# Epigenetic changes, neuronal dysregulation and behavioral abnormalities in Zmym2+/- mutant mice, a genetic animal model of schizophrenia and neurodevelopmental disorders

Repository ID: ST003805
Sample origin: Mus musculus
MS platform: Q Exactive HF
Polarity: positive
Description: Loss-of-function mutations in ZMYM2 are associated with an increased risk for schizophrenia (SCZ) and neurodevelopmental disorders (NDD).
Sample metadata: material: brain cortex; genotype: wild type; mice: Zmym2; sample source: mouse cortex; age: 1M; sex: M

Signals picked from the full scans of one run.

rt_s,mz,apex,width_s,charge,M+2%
124,369.351,1.4e6,4,-,-
124,132.077,4.2e5,6,-,-
124,210.061,8.5e5,2,1,-
124,158.027,6.9e5,5,-,-
124,141.001,3.2e5,5,-,-
124,288.290,3.0e5,6,1,-
124,166.098,1.6e6,5,1,-
124,140.107,4.8e5,15,-,-
125,366.067,1.2e6,3,1,-
125,192.050,6.4e5,3,-,-
125,709.073,3.8e5,6,-,-
125,148.061,3.3e5,5,-,-
125,177.040,1.2e6,5,1,20
125,713.067,8.6e5,6,1,86
125,711.070,7.5e5,6,1,-
125,114.067,6.6e5,22,-,-
125,368.082,6.3e5,5,1,-
125,384.077,5.1e5,3,1,-
125,272.151,4.9e5,10,-,-
125,383.093,4.3e5,3,-,-
125,444.057,4.2e5,6,-,-
125,717.061,4.0e5,6,-,-
125,174.040,3.4e5,3,-,-
125,348.056,3.1e5,3,-,-
125,130.050,2.7e5,3,-,-
125,338.050,8.2e5,6,-,-
125,340.047,6.1e5,6,-,-
125,446.054,4.8e5,5,-,-
125,141.018,3.2e5,4,-,-
125,336.053,3.6e5,6,-,-
125,448.051,3.0e5,6,-,-
127,125.071,1.1e6,4,-,-
127,86.060,2.6e5,47,-,-
128,244.191,1.4e6,1,-,-
128,226.180,1.6e6,1,-,-
128,181.026,1.3e6,7,-,-
128,250.988,4.2e5,23,-,-
129,125.071,1.2e6,4,-,-
131,198.186,2.1e6,4,-,-
131,226.180,2.0e6,3,-,-
131,196.170,1.1e6,3,-,-
132,172.133,1.5e6,2,-,-
133,530.348,3.9e5,9,1,-
133,226.180,2.6e6,2,-,-
133,198.186,2.1e6,2,-,-
133,196.170,1.1e6,2,-,-
134,100.076,2.3e6,3,-,-
134,244.191,1.9e6,10,-,-
134,198.053,4.3e5,4,-,-
135,502.317,1.6e6,7,1,6
135,485.290,8.8e5,7,1,6
135,564.535,2.8e6,7,1,5
135,546.525,8.6e5,7,1,-
135,566.551,6.9e5,7,1,9
136,196.170,1.2e6,5,-,-
137,198.186,2.3e6,5,-,-
137,369.351,5.9e5,9,1,-
140,123.092,6.5e5,24,-,-
141,125.071,8.9e5,2,-,-
143,100.076,2.4e6,1,-,-
143,125.071,8.7e5,3,-,-
144,196.170,1.3e6,9,-,-
144,114.067,7.7e5,15,-,-
145,100.076,2.4e6,2,-,-
146,195.088,7.7e5,10,1,-
146,468.244,3.7e5,3,1,-
146,158.154,3.0e5,5,-,-
146,100.076,2.5e6,3,-,-
147,273.254,1.5e6,1,-,-
147,217.107,8.6e5,2,1,-
147,235.118,6.4e5,2,1,-
147,74.097,4.9e5,14,-,-
147,252.144,3.4e5,2,1,-
147,336.326,4.0e5,3,1,-
147,380.337,2.7e5,2,1,-
147,193.159,2.2e6,2,1,-
147,232.191,2.2e6,2,1,3
147,211.169,2.1e6,2,1,-
147,256.227,1.4e6,2,1,-
147,175.148,1.1e6,2,1,-
147,326.305,1.0e6,2,1,-
147,125.071,8.8e5,2,-,-
147,95.086,8.4e5,2,1,-
147,240.196,7.6e5,2,1,-
147,242.212,7.0e5,2,1,-
147,272.222,5.8e5,2,1,-
147,197.154,4.2e5,2,1,-
147,537.536,3.7e5,2,1,-
147,315.134,3.1e5,3,1,-
147,298.274,3.1e5,2,1,-
147,200.165,2.3e6,1,-,-
147,273.254,2.0e6,2,1,-
147,215.184,1.4e6,2,1,-
147,300.290,1.0e6,2,1,-
147,258.243,4.9e5,2,1,12
147,250.178,4.9e5,2,1,28
147,483.416,4.8e5,2,1,-
147,254.211,4.8e5,2,1,-
147,232.170,4.5e5,2,1,-
147,328.321,4.3e5,2,1,-
147,179.143,3.9e5,2,1,-
147,324.289,3.8e5,2,1,-
147,452.395,3.4e5,2,1,-
147,258.206,2.8e5,2,1,-
147,81.070,2.7e5,2,-,-
147,207.124,2.7e5,5,-,-
147,208.170,2.7e5,2,-,-
147,466.410,2.7e5,2,1,-
147,288.253,2.6e5,3,1,-
148,266.173,4.4e5,2,1,-
148,243.207,4.2e5,3,-,-
148,438.379,4.2e5,3,1,-
148,259.238,4.0e5,3,1,-
148,198.185,2.9e6,15,-,-
148,230.175,1.4e6,1,-,-
148,196.170,1.3e6,6,-,-
148,207.159,1.3e6,3,1,33
148,87.044,2.8e5,8,-,-
148,200.165,2.7e6,2,1,-
148,289.248,8.0e5,2,1,-
148,218.154,3.7e5,2,1,-
148,265.165,3.3e5,3,1,-
148,212.165,2.0e6,3,1,-
149,279.093,3.2e5,3,1,-
149,424.363,4.1e5,6,1,-
149,125.091,5.7e5,25,-,-
150,100.076,2.4e6,3,-,-
150,125.071,1.1e6,7,-,-
150,166.098,1.0e6,25,-,-
150,186.149,7.5e5,15,1,-
150,123.092,6.2e5,7,1,-
151,198.149,1.3e6,4,1,-
151,144.982,4.3e5,30,1,-
152,216.160,8.2e5,5,1,-
152,178.108,2.6e5,6,-,-
153,100.076,2.4e6,3,-,-
154,368.082,1.2e6,2,1,-
154,192.050,3.7e5,8,-,-
155,109.101,1.6e6,4,1,-
155,125.071,9.4e5,1,-,-
155,282.082,5.8e5,5,1,-
155,217.191,5.6e5,8,-,-
155,351.056,2.6e5,10,1,-
155,155.107,2.0e6,4,1,-
155,184.133,3.2e5,8,1,-
155,251.149,3.0e5,11,1,-
156,223.988,4.9e5,34,-,-
156,170.118,7.5e5,7,-,-
156,114.067,6.8e5,31,-,-
158,100.076,2.2e6,6,-,-
161,288.253,1.4e6,7,1,-
161,125.071,9.3e5,7,-,-
161,216.196,1.7e6,6,-,-
163,196.170,1.3e6,7,-,-
163,198.185,2.2e6,11,-,-
163,251.185,7.8e5,6,-,-
163,142.123,2.6e5,12,-,-
163,100.076,2.1e6,2,-,-
163,188.128,1.5e6,6,1,-
163,233.186,3.1e5,11,-,-
164,158.118,6.8e5,13,1,-
164,188.128,1.6e6,3,1,-
165,125.071,9.1e5,3,-,-
166,196.170,1.3e6,3,-,-
167,170.118,2.8e6,3,-,-
167,251.185,8.2e5,9,-,-
167,100.076,2.2e6,1,-,-
169,113.035,8.8e5,9,-,-
169,74.097,3.1e5,2,-,-
170,123.092,5.2e5,21,-,-
171,196.170,1.4e6,8,-,-
171,193.144,6.7e5,10,1,-
171,323.170,5.6e5,14,-,-
171,468.390,2.6e5,14,1,-
171,198.185,2.3e6,7,-,-
171,221.138,2.6e5,16,-,-
172,100.076,2.3e6,1,-,-
172,100.076,2.4e6,1,-,-
172,125.071,1.1e6,7,-,-
172,156.102,2.8e5,14,-,-
174,100.076,2.4e6,2,-,-
174,125.071,9.9e5,1,-,-
174,237.170,7.9e5,16,-,-
174,166.098,7.8e5,2,-,-
174,100.076,2.2e6,1,-,-
176,125.091,5.6e5,2,-,-
176,193.144,5.5e5,6,-,-
177,196.170,1.4e6,6,-,-
177,100.076,2.4e6,4,-,-
178,248.186,3.7e5,14,1,-
178,74.097,3.5e5,14,-,-
178,123.092,5.8e5,5,-,-
178,309.227,2.6e5,18,-,-
179,198.185,2.3e6,6,-,-
179,221.121,1.5e6,3,-,-
180,237.170,1.8e6,6,-,-
180,212.165,4.4e5,11,-,-
181,198.186,2.3e6,1,-,-
181,114.067,5.6e5,3,-,-
182,123.092,5.6e5,4,1,-
